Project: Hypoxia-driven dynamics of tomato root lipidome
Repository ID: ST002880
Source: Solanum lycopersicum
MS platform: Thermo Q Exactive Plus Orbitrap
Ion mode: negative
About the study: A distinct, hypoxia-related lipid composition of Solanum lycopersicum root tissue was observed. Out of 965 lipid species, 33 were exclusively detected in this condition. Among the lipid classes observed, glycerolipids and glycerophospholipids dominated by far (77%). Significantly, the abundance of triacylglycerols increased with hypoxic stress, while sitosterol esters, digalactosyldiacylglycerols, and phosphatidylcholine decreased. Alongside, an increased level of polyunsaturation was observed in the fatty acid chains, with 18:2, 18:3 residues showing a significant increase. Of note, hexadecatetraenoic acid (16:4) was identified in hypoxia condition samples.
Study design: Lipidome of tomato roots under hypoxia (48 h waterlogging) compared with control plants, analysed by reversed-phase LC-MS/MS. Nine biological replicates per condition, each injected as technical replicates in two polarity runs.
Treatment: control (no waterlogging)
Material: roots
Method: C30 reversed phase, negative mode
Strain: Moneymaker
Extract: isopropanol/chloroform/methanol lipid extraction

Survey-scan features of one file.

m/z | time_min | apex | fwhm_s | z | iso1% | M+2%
100.9245 | 39.13 | 2.7e5 | 5 | - | - | -
115.9230 | 39.13 | 7.3e4 | 22 | - | - | -
113.0230 | 39.13 | 7.3e4 | 11 | - | - | -
115.9149 | 39.13 | 7.2e4 | 5 | - | - | -
144.9169 | 39.20 | 7.2e4 | 8 | - | - | -
115.9153 | 39.20 | 6.9e4 | 6 | - | - | -
144.9167 | 39.24 | 7.3e4 | 6 | - | - | -
133.9223 | 39.26 | 4.2e5 | 6 | - | - | -
115.9235 | 39.26 | 7.7e4 | 23 | - | - | -
115.8795 | 39.27 | 8.0e4 | 7 | - | - | -
144.8656 | 39.27 | 6.5e4 | 10 | - | - | -
130.9277 | 39.27 | 1.9e5 | 9 | - | - | -
116.9237 | 39.27 | 5.4e4 | 12 | - | - | -
193.9307 | 39.28 | 5.7e4 | 3 | - | - | -
130.9277 | 39.32 | 1.9e5 | 3 | - | - | -
115.9151 | 39.32 | 7.7e4 | 16 | - | - | -
133.9223 | 39.33 | 4.3e5 | 4 | - | - | -
144.9163 | 39.33 | 7.6e4 | 11 | - | - | -
147.9200 | 39.33 | 1.7e5 | 28 | - | - | -
115.9599 | 39.33 | 7.2e4 | 16 | 1 | 15 | -
101.9323 | 39.34 | 2.6e5 | 11 | - | - | -
144.8668 | 39.40 | 6.6e4 | 8 | - | - | -
130.9277 | 39.41 | 1.9e5 | 8 | - | - | -
193.9308 | 39.41 | 6.2e4 | 18 | - | - | -
144.9170 | 39.44 | 7.4e4 | 14 | - | - | -
133.9223 | 39.45 | 4.0e5 | 9 | - | - | -
118.9228 | 39.45 | 3.5e5 | 23 | - | - | -
131.9144 | 39.45 | 2.2e5 | 5 | - | - | -
144.9784 | 39.45 | 7.1e4 | 9 | 1 | 13 | -
118.9254 | 39.45 | 2.6e5 | 24 | - | - | -
115.9153 | 39.48 | 6.5e4 | 17 | - | - | -
148.9378 | 39.48 | 7.0e4 | 4 | - | - | -
117.9177 | 39.50 | 3.1e5 | 19 | - | - | -
115.9599 | 39.53 | 6.2e4 | 3 | - | - | -
113.9248 | 39.54 | 4.1e5 | 2 | - | - | -
100.9245 | 39.55 | 2.2e5 | 4 | - | - | -
115.8796 | 39.55 | 6.2e4 | 4 | - | - | -
131.9144 | 39.60 | 2.5e5 | 10 | - | - | -
147.9200 | 39.60 | 1.8e5 | 17 | - | - | -
113.0229 | 39.61 | 6.9e4 | 11 | - | - | -
133.9223 | 39.62 | 3.9e5 | 4 | - | - | -
130.9277 | 39.62 | 2.0e5 | 16 | - | - | -
115.9601 | 39.62 | 7.1e4 | 7 | - | - | -
117.9349 | 39.65 | 4.5e5 | 29 | - | - | -
100.9245 | 39.65 | 2.5e5 | 6 | - | - | -
117.9238 | 39.65 | 9.9e4 | 18 | - | - | -
148.9379 | 39.65 | 7.5e4 | 12 | - | - | -
193.9308 | 39.66 | 7.8e4 | 8 | - | - | -
118.9314 | 39.66 | 5.6e4 | 24 | - | - | -
115.9236 | 39.69 | 7.7e4 | 20 | - | - | -
144.9779 | 39.69 | 6.4e4 | 5 | 1 | 14 | -
133.9223 | 39.69 | 3.9e5 | 6 | - | - | -
101.9323 | 39.69 | 2.7e5 | 15 | - | - | -
131.9144 | 39.70 | 2.2e5 | 9 | - | - | -
115.9590 | 39.70 | 6.6e4 | 5 | - | - | -
115.8785 | 39.75 | 6.6e4 | 8 | - | - | -
114.9327 | 39.75 | 2.7e5 | 4 | - | - | -
144.8652 | 39.75 | 6.1e4 | 7 | - | - | -
114.9327 | 39.77 | 2.4e5 | 8 | - | - | -
115.9604 | 39.78 | 5.8e4 | 2 | - | - | -
133.9223 | 39.80 | 3.7e5 | 5 | - | - | -
115.8790 | 39.80 | 6.9e4 | 6 | - | - | -
100.9245 | 39.82 | 2.6e5 | 5 | - | - | -
117.9238 | 39.83 | 8.3e4 | 8 | - | - | -
133.9223 | 39.84 | 3.7e5 | 5 | - | - | -
101.9323 | 39.84 | 2.7e5 | 11 | - | - | -
130.9277 | 39.84 | 1.8e5 | 7 | - | - | -
193.9307 | 39.84 | 7.9e4 | 12 | - | - | -
148.9378 | 39.84 | 8.9e4 | 18 | - | - | -
115.9605 | 39.84 | 5.6e4 | 4 | - | - | -
115.9150 | 39.86 | 6.4e4 | 7 | - | - | -
144.9166 | 39.88 | 7.0e4 | 9 | - | - | -
115.9150 | 39.88 | 6.1e4 | 4 | - | - | -
133.9223 | 39.92 | 3.7e5 | 3 | - | - | -
115.8788 | 39.92 | 7.2e4 | 13 | - | - | -
115.9235 | 39.93 | 7.1e4 | 59 | - | - | -
115.9158 | 39.93 | 6.7e4 | 3 | - | - | -
117.9177 | 39.94 | 3.0e5 | 16 | - | - | -
117.9238 | 39.94 | 7.1e4 | 2 | - | - | -
134.9205 | 39.95 | 9.6e4 | 17 | - | - | -
130.9277 | 39.96 | 1.7e5 | 7 | - | - | -
115.9150 | 39.96 | 7.1e4 | 10 | - | - | -
113.0229 | 39.96 | 6.4e4 | 3 | - | - | -
193.9307 | 39.96 | 5.8e4 | 4 | - | - | -
101.9323 | 39.97 | 2.4e5 | 5 | - | - | -
115.8797 | 39.97 | 6.4e4 | 3 | - | - | -
134.8935 | 39.98 | 3.4e5 | 4 | - | - | -
133.9223 | 39.99 | 3.9e5 | 3 | - | - | -
193.9306 | 40.02 | 6.1e4 | 2 | - | - | -
148.9378 | 40.03 | 7.0e4 | 3 | - | - | -
144.9164 | 40.05 | 7.5e4 | 12 | - | - | -
115.9154 | 40.05 | 6.5e4 | 6 | - | - | -
100.9245 | 40.06 | 2.5e5 | 2 | - | - | -
117.9237 | 40.06 | 9.5e4 | 30 | - | - | -
144.8654 | 40.06 | 6.8e4 | 12 | - | - | -
114.9327 | 40.08 | 2.6e5 | 16 | - | - | -
148.9378 | 40.08 | 8.1e4 | 11 | - | - | -
144.9778 | 40.08 | 6.4e4 | 4 | - | - | -
115.9591 | 40.08 | 6.5e4 | 10 | - | - | -
144.9167 | 40.11 | 7.6e4 | 10 | - | - | -
144.9790 | 40.11 | 6.1e4 | 1 | - | - | -
118.9228 | 40.12 | 3.5e5 | 9 | - | - | -
117.9177 | 40.12 | 2.9e5 | 11 | - | - | -
100.9245 | 40.12 | 2.5e5 | 5 | - | - | -
193.9307 | 40.13 | 6.9e4 | 6 | - | - | -
115.8785 | 40.13 | 6.5e4 | 2 | - | - | -
115.9153 | 40.13 | 6.4e4 | 6 | - | - | -
113.9249 | 40.15 | 4.6e5 | 4 | - | - | -
134.8936 | 40.15 | 2.8e5 | 3 | - | - | -
158.9770 | 40.19 | 7.5e4 | 7 | - | - | -
117.9177 | 40.19 | 2.7e5 | 3 | - | - | -
114.9327 | 40.19 | 2.6e5 | 3 | - | - | -
193.9305 | 40.19 | 5.9e4 | 10 | - | - | -
118.9248 | 40.21 | 3.3e5 | 4 | - | - | -
134.9205 | 40.22 | 1.0e5 | 9 | - | - | -
115.9601 | 40.24 | 6.8e4 | 8 | - | - | -
144.9794 | 40.24 | 5.9e4 | 7 | - | - | -
100.9245 | 40.25 | 2.7e5 | 9 | - | - | -
115.8795 | 40.25 | 6.9e4 | 8 | - | - | -
144.8666 | 40.25 | 6.8e4 | 9 | - | - | -
101.9323 | 40.25 | 2.5e5 | 22 | - | - | -
147.9200 | 40.25 | 1.7e5 | 41 | - | - | -
148.9378 | 40.26 | 8.1e4 | 5 | - | - | -
115.9151 | 40.26 | 6.5e4 | 13 | - | - | -
133.9223 | 40.28 | 4.0e5 | 18 | - | - | -
114.9327 | 40.31 | 2.7e5 | 11 | - | - | -
130.9277 | 40.31 | 1.8e5 | 29 | - | - | -
193.9307 | 40.31 | 6.7e4 | 7 | - | - | -
118.9228 | 40.32 | 4.0e5 | 10 | - | - | -
133.9223 | 40.32 | 3.9e5 | 6 | - | - | -
115.8782 | 40.32 | 5.8e4 | 6 | - | - | -
148.9378 | 40.35 | 8.0e4 | 3 | - | - | -
115.9592 | 40.36 | 7.0e4 | 11 | - | - | -
113.0230 | 40.36 | 7.0e4 | 14 | - | - | -
144.9780 | 40.36 | 6.8e4 | 9 | - | - | -
144.9162 | 40.38 | 8.0e4 | 15 | - | - | -
100.9245 | 40.38 | 2.8e5 | 2 | - | - | -
193.9308 | 40.38 | 6.5e4 | 7 | - | - | -
118.9256 | 40.40 | 1.7e5 | 4 | - | - | -
101.9400 | 40.40 | 1.6e5 | 91 | - | - | -
115.8793 | 40.40 | 7.4e4 | 7 | - | - | -
144.8661 | 40.40 | 6.8e4 | 9 | - | - | -
148.9378 | 40.40 | 7.4e4 | 2 | - | - | -
133.9223 | 40.42 | 3.8e5 | 2 | - | - | -
100.9245 | 40.42 | 2.6e5 | 2 | - | - | -
144.9166 | 40.42 | 7.5e4 | 6 | - | - | -
115.9150 | 40.42 | 7.0e4 | 9 | - | - | -
115.9158 | 40.43 | 5.7e4 | 9 | - | - | -
133.9223 | 40.45 | 3.6e5 | 3 | - | - | -
113.0231 | 40.48 | 6.5e4 | 2 | - | - | -
130.9277 | 40.51 | 1.7e5 | 10 | - | - | -
144.9175 | 40.51 | 5.9e4 | 11 | - | - | -
133.9223 | 40.52 | 3.5e5 | 2 | - | - | -
115.9602 | 40.55 | 6.2e4 | 12 | - | - | -
144.9795 | 40.56 | 5.9e4 | 13 | - | - | -
193.9308 | 40.56 | 6.3e4 | 8 | - | - | -
100.9245 | 40.58 | 3.1e5 | 6 | - | - | -
117.9238 | 40.59 | 9.7e4 | 9 | - | - | -
144.8665 | 40.59 | 5.8e4 | 4 | - | - | -
115.9149 | 40.60 | 6.8e4 | 8 | - | - | -
115.9590 | 40.61 | 6.6e4 | 6 | - | - | -
148.9379 | 40.62 | 8.0e4 | 17 | - | - | -
118.9237 | 40.65 | 3.7e5 | 2 | - | - | -
130.9276 | 40.65 | 1.6e5 | 2 | - | - | -
113.0229 | 40.66 | 6.2e4 | 2 | - | - | -
144.9779 | 40.66 | 6.2e4 | 8 | - | - | -
193.9308 | 40.66 | 5.8e4 | 4 | - | - | -
117.9238 | 40.68 | 8.2e4 | 8 | - | - | -
115.9155 | 40.69 | 5.9e4 | 11 | - | - | -
144.8664 | 40.70 | 6.5e4 | 3 | - | - | -
130.9277 | 40.71 | 1.8e5 | 3 | - | - | -
101.9323 | 40.73 | 2.7e5 | 30 | - | - | -
131.9144 | 40.73 | 2.5e5 | 57 | - | - | -
144.9780 | 40.73 | 6.6e4 | 3 | - | - | -
144.9163 | 40.74 | 7.7e4 | 23 | - | - | -
115.9600 | 40.74 | 6.9e4 | 8 | - | - | -
115.9152 | 40.74 | 6.4e4 | 4 | - | - | -
118.9228 | 40.75 | 4.0e5 | 3 | - | - | -
148.9378 | 40.75 | 7.5e4 | 5 | - | - | -
113.0231 | 40.75 | 6.9e4 | 8 | - | - | -
130.9277 | 40.76 | 1.6e5 | 4 | - | - | -
144.9798 | 40.76 | 5.9e4 | 4 | - | - | -
114.9327 | 40.79 | 2.6e5 | 26 | - | - | -
193.9308 | 40.79 | 7.0e4 | 9 | - | - | -
115.9149 | 40.79 | 6.5e4 | 5 | - | - | -
133.9223 | 40.83 | 4.0e5 | 12 | - | - | -
144.9164 | 40.83 | 7.9e4 | 11 | - | - | -
115.9239 | 40.85 | 5.5e4 | 3 | - | - | -
130.9277 | 40.86 | 1.8e5 | 5 | - | - | -
193.9308 | 40.86 | 6.1e4 | 4 | - | - | -
100.9245 | 40.88 | 2.6e5 | 6 | - | - | -
115.9153 | 40.88 | 6.6e4 | 10 | - | - | -
130.9277 | 40.89 | 1.6e5 | 5 | - | - | -
115.8797 | 40.91 | 6.1e4 | 4 | - | - | -
100.9245 | 40.94 | 2.5e5 | 4 | - | - | -
